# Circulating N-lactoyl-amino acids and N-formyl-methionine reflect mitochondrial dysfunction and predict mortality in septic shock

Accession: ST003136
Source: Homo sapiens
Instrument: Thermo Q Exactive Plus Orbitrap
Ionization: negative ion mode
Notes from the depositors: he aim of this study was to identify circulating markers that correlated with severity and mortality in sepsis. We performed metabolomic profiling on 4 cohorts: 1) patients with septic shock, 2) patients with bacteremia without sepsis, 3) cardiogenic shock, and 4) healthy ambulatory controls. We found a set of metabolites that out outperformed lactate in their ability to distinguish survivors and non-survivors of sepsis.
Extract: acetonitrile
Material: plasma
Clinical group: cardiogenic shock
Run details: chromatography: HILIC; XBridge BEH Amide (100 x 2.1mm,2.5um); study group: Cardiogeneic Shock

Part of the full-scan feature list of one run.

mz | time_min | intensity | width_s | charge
113.061 | 4.64 | 1.8e5 | 5 | -
511.107 | 4.64 | 1.3e5 | 5 | -
215.104 | 4.64 | 1.2e5 | 8 | -
368.049 | 4.64 | 1.1e5 | 5 | -
437.034 | 4.64 | 1.1e5 | 6 | -
498.014 | 4.64 | 1.0e5 | 8 | -
326.125 | 4.64 | 9.5e4 | 6 | -
212.002 | 4.64 | 9.4e4 | 5 | -
410.060 | 4.64 | 8.0e4 | 5 | -
365.157 | 4.64 | 7.3e4 | 7 | -
244.032 | 4.64 | 7.2e4 | 7 | -
319.021 | 4.64 | 7.2e4 | 6 | -
316.052 | 4.64 | 6.9e4 | 6 | -
282.034 | 4.64 | 6.3e4 | 6 | -
339.110 | 4.64 | 6.2e4 | 8 | -
811.047 | 4.64 | 6.1e4 | 5 | -
431.985 | 4.64 | 5.8e4 | 6 | -
354.083 | 4.64 | 5.6e4 | 5 | -
286.079 | 4.64 | 4.9e4 | 7 | -
124.023 | 4.64 | 4.6e4 | 6 | -
372.021 | 4.64 | 4.3e4 | 5 | -
195.035 | 4.64 | 3.5e4 | 5 | -
110.007 | 4.64 | 3.5e4 | 5 | -
393.045 | 4.64 | 3.4e4 | 5 | -
94.981 | 4.66 | 3.7e5 | 8 | -
283.030 | 4.66 | 2.2e5 | 7 | -
324.130 | 4.66 | 1.8e5 | 5 | -
197.082 | 4.66 | 1.4e5 | 7 | -
296.099 | 4.66 | 1.1e5 | 10 | -
178.072 | 4.66 | 1.0e5 | 6 | -
334.127 | 4.66 | 9.5e4 | 6 | -
210.077 | 4.66 | 6.5e4 | 6 | -
332.145 | 4.66 | 6.3e4 | 7 | -
217.119 | 4.66 | 6.1e4 | 6 | -
76.970 | 4.66 | 5.1e4 | 8 | -
243.135 | 4.66 | 4.5e4 | 6 | -
192.088 | 4.66 | 4.5e4 | 8 | -
152.048 | 4.66 | 4.3e4 | 13 | -
283.109 | 4.66 | 3.5e4 | 5 | -
325.077 | 4.66 | 2.8e4 | 5 | -
99.007 | 4.68 | 4.8e5 | 25 | -
198.114 | 4.68 | 3.4e5 | 5 | -
291.109 | 4.68 | 1.6e5 | 6 | -
116.072 | 4.68 | 1.5e5 | 7 | -
100.986 | 4.68 | 1.4e5 | 24 | -
154.062 | 4.68 | 1.1e5 | 7 | -
299.098 | 4.68 | 6.9e4 | 10 | -
182.989 | 4.68 | 6.8e4 | 10 | -
202.109 | 4.68 | 5.8e4 | 5 | -
196.994 | 4.68 | 5.2e4 | 32 | -
132.030 | 4.68 | 4.7e4 | 18 | -
543.282 | 4.68 | 4.6e4 | 6 | -
136.052 | 4.68 | 3.9e4 | 39 | -
158.046 | 4.68 | 3.9e4 | 12 | -
142.996 | 4.68 | 3.9e4 | 23 | -
358.118 | 4.68 | 3.9e4 | 5 | -
144.976 | 4.68 | 3.3e4 | 5 | -
201.113 | 4.70 | 2.8e5 | 7 | 1
213.113 | 4.70 | 2.7e5 | 6 | -
221.053 | 4.70 | 1.1e5 | 19 | -
159.066 | 4.70 | 5.9e4 | 6 | -
225.088 | 4.70 | 4.7e4 | 6 | -
337.159 | 4.70 | 4.6e4 | 8 | -
141.012 | 4.70 | 4.4e4 | 31 | -
153.017 | 4.70 | 3.4e4 | 13 | -
331.071 | 4.70 | 2.9e4 | 6 | -
226.058 | 4.72 | 3.4e5 | 7 | 1
286.017 | 4.72 | 1.5e5 | 6 | -
819.874 | 4.72 | 1.3e5 | 5 | -
173.093 | 4.72 | 6.9e4 | 5 | -
368.020 | 4.72 | 6.6e4 | 8 | -
198.001 | 4.72 | 3.5e4 | 8 | -
204.014 | 4.74 | 4.7e5 | 11 | -
199.098 | 4.74 | 3.6e5 | 6 | -
855.850 | 4.74 | 3.0e5 | 6 | -
283.078 | 4.74 | 1.5e5 | 7 | -
142.087 | 4.74 | 1.3e5 | 6 | -
857.848 | 4.74 | 1.1e5 | 5 | -
266.014 | 4.74 | 1.0e5 | 11 | -
364.160 | 4.74 | 9.9e4 | 5 | -
244.006 | 4.74 | 9.2e4 | 9 | -
469.057 | 4.74 | 8.1e4 | 8 | -
577.068 | 4.74 | 6.3e4 | 7 | -
401.157 | 4.74 | 5.2e4 | 5 | -
208.935 | 4.74 | 4.8e4 | 9 | -
225.996 | 4.74 | 4.5e4 | 8 | -
245.140 | 4.74 | 2.9e4 | 8 | -
222.135 | 4.76 | 6.3e5 | 10 | 1
311.666 | 4.76 | 4.2e5 | 6 | 2
239.991 | 4.76 | 2.8e5 | 9 | -
171.041 | 4.76 | 1.7e5 | 7 | -
403.122 | 4.76 | 1.6e5 | 7 | -
202.049 | 4.76 | 1.5e5 | 8 | -
343.188 | 4.76 | 1.4e5 | 6 | -
624.339 | 4.76 | 1.2e5 | 5 | -
238.025 | 4.76 | 1.2e5 | 8 | -
344.073 | 4.76 | 9.9e4 | 8 | -
267.010 | 4.76 | 7.9e4 | 8 | -
182.048 | 4.76 | 7.9e4 | 6 | -
882.870 | 4.76 | 7.9e4 | 5 | -
504.133 | 4.76 | 5.6e4 | 6 | -
297.146 | 4.76 | 4.8e4 | 5 | -
182.053 | 4.76 | 4.1e4 | 6 | -
320.162 | 4.76 | 3.8e4 | 5 | -
385.088 | 4.78 | 7.8e5 | 7 | 1
468.171 | 4.78 | 6.2e5 | 6 | 1
592.075 | 4.78 | 4.6e5 | 6 | -
214.102 | 4.78 | 3.2e5 | 5 | -
383.123 | 4.78 | 2.9e5 | 5 | -
590.109 | 4.78 | 1.9e5 | 7 | -
466.205 | 4.78 | 1.4e5 | 5 | -
122.000 | 4.78 | 1.2e5 | 6 | -
163.040 | 4.78 | 1.1e5 | 8 | -
673.192 | 4.78 | 1.1e5 | 5 | -
588.144 | 4.78 | 9.2e4 | 6 | -
405.105 | 4.78 | 8.6e4 | 6 | -
445.012 | 4.78 | 8.6e4 | 7 | -
464.240 | 4.78 | 8.5e4 | 5 | -
797.096 | 4.78 | 7.9e4 | 6 | -
401.062 | 4.78 | 7.9e4 | 6 | -
608.049 | 4.78 | 7.7e4 | 6 | -
106.044 | 4.78 | 5.8e4 | 5 | -
107.050 | 4.78 | 5.7e4 | 6 | -
119.050 | 4.78 | 5.1e4 | 6 | -
208.062 | 4.78 | 4.5e4 | 5 | -
240.022 | 4.78 | 4.4e4 | 7 | -
360.130 | 4.79 | 7.0e5 | 6 | 1
262.070 | 4.79 | 6.4e5 | 8 | 1
365.071 | 4.79 | 3.3e5 | 6 | -
111.031 | 4.79 | 2.4e5 | 8 | -
112.015 | 4.79 | 2.4e5 | 8 | -
403.027 | 4.79 | 1.7e5 | 7 | -
140.023 | 4.79 | 1.3e5 | 8 | -
217.083 | 4.79 | 1.1e5 | 6 | -
467.091 | 4.79 | 9.2e4 | 7 | -
409.035 | 4.79 | 7.3e4 | 8 | -
407.070 | 4.79 | 7.0e4 | 6 | -
166.003 | 4.79 | 6.8e4 | 6 | -
278.044 | 4.79 | 6.2e4 | 7 | -
641.320 | 4.79 | 5.2e4 | 8 | -
361.007 | 4.79 | 4.7e4 | 12 | -
93.035 | 4.79 | 4.7e4 | 5 | -
183.377 | 4.79 | 4.3e4 | 6 | -
158.939 | 4.79 | 4.2e4 | 39 | -
215.056 | 4.79 | 4.1e4 | 6 | -
443.047 | 4.79 | 4.0e4 | 5 | -
171.020 | 4.79 | 3.9e4 | 14 | -
181.000 | 4.79 | 3.0e4 | 5 | -
135.045 | 4.79 | 2.9e4 | 19 | -
264.035 | 4.81 | 4.8e5 | 8 | 1
196.062 | 4.81 | 3.2e5 | 6 | -
524.101 | 4.81 | 2.0e5 | 4 | -
136.040 | 4.81 | 1.8e5 | 6 | -
319.080 | 4.81 | 1.7e5 | 5 | -
95.025 | 4.81 | 1.4e5 | 81 | -
166.029 | 4.81 | 1.1e5 | 7 | -
194.906 | 4.81 | 1.0e5 | 15 | -
122.025 | 4.81 | 9.5e4 | 9 | -
241.988 | 4.81 | 9.4e4 | 9 | -
346.038 | 4.81 | 8.1e4 | 9 | -
410.147 | 4.81 | 6.8e4 | 6 | -
236.060 | 4.81 | 6.0e4 | 5 | -
541.266 | 4.81 | 5.7e4 | 8 | -
114.935 | 4.81 | 4.9e4 | 23 | -
373.044 | 4.81 | 4.4e4 | 7 | -
392.106 | 4.81 | 4.0e4 | 7 | -
169.051 | 4.81 | 3.8e4 | 6 | -
205.027 | 4.81 | 3.5e4 | 5 | -
104.007 | 4.81 | 3.2e4 | 26 | -
447.009 | 4.81 | 2.9e4 | 6 | -
339.092 | 4.83 | 1.9e5 | 6 | -
189.088 | 4.83 | 1.6e5 | 6 | -
484.173 | 4.83 | 1.4e5 | 6 | -
191.020 | 4.83 | 1.4e5 | 16 | -
221.951 | 4.83 | 1.4e5 | 5 | -
222.062 | 4.83 | 1.3e5 | 8 | -
152.996 | 4.83 | 1.1e5 | 5 | -
192.030 | 4.83 | 9.6e4 | 8 | -
165.023 | 4.83 | 9.2e4 | 7 | -
145.014 | 4.83 | 8.1e4 | 9 | -
426.972 | 4.83 | 8.1e4 | 7 | -
404.991 | 4.83 | 8.0e4 | 7 | -
154.051 | 4.83 | 7.8e4 | 5 | -
338.088 | 4.83 | 7.6e4 | 5 | -
272.062 | 4.83 | 5.1e4 | 19 | -
329.029 | 4.85 | 7.7e5 | 5 | -
79.957 | 4.85 | 4.0e5 | 5 | -
326.088 | 4.85 | 3.0e5 | 6 | -
200.969 | 4.85 | 1.6e5 | 7 | -
145.062 | 4.85 | 1.5e5 | 6 | -
296.135 | 4.85 | 1.5e5 | 6 | -
204.088 | 4.85 | 1.4e5 | 9 | -
134.028 | 4.85 | 1.4e5 | 6 | -
188.093 | 4.85 | 1.3e5 | 6 | -
333.057 | 4.85 | 1.2e5 | 5 | -
146.082 | 4.85 | 1.2e5 | 6 | -
327.063 | 4.85 | 1.2e5 | 5 | -
136.007 | 4.85 | 1.1e5 | 6 | -
112.937 | 4.85 | 1.0e5 | 5 | -
255.087 | 4.85 | 9.8e4 | 9 | -
